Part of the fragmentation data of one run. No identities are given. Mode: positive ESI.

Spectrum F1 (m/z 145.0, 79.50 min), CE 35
144.6 [100]

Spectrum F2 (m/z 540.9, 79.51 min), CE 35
326.9 [10]
522.9 [7]
534.8 [100]

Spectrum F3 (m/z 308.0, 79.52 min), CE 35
265.7 [2]
307.7 [100]

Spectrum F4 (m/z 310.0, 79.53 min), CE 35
267.6 [2]
309.7 [100]

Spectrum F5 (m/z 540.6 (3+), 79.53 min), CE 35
326.9 [12]
522.8 [10]
534.7 [100]
736.2 [21]

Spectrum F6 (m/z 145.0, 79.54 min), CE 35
144.6 [100]

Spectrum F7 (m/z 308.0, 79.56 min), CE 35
265.7 [2]
266.9 [1]
279.7 [1]
287.3 [1]
290.8 [1]
307.7 [100]

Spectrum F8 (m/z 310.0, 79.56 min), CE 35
267.7 [2]
268.9 [1]
282.0 [1]
289.1 [1]
291.8 [1]
309.7 [100]

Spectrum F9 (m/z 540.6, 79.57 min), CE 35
326.9 [14]
522.9 [11]
534.7 [100]
536.1 [3]

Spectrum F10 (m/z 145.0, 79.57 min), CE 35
144.6 [100]

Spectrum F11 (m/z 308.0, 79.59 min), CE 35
265.6 [2]
307.7 [100]

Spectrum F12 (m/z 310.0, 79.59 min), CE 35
267.7 [2]
309.7 [100]

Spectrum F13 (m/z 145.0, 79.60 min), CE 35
144.6 [100]

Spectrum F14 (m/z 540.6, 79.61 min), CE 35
326.9 [12]
522.8 [9]
534.7 [100]

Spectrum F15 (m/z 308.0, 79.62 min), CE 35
265.7 [2]
266.7 [1]
279.7 [1]
290.8 [1]
307.6 [100]

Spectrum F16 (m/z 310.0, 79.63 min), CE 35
242.9 [1]
267.6 [2]
281.8 [1]
292.1 [1]
309.6 [100]

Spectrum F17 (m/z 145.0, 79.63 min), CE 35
144.6 [100]

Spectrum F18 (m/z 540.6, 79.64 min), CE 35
326.9 [15]
522.7 [13]
534.7 [100]
535.4 [6]

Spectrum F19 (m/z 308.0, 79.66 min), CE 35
265.7 [2]
307.7 [100]

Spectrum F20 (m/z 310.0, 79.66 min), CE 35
267.7 [2]
309.7 [100]

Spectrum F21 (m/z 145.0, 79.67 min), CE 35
144.6 [100]

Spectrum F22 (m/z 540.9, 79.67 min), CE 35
326.9 [10]
522.8 [9]
534.8 [100]

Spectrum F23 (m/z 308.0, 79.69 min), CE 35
265.7 [2]
307.7 [100]

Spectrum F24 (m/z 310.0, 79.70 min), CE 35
241.8 [1]
267.6 [2]
281.7 [1]
291.8 [1]
309.6 [100]

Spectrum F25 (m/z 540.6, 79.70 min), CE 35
326.9 [12]
522.9 [10]
534.7 [100]
535.6 [5]

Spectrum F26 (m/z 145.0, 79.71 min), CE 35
127.0 [1]
144.6 [100]

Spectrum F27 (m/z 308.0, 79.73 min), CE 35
265.6 [2]
307.7 [100]

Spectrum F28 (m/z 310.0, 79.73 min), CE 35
267.6 [2]
309.7 [100]

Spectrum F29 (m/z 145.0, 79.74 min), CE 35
144.6 [100]

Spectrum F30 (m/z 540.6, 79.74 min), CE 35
326.9 [13]
522.8 [13]
534.7 [100]

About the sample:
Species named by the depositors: Solanum lycopersicum
Acquired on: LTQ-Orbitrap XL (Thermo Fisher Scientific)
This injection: cultivar: Micro-Tom; ecotype: Micro-Tom; tissue: fruit; organism: Solanum lycopersicum; dev stage: stage 4 fruit
Data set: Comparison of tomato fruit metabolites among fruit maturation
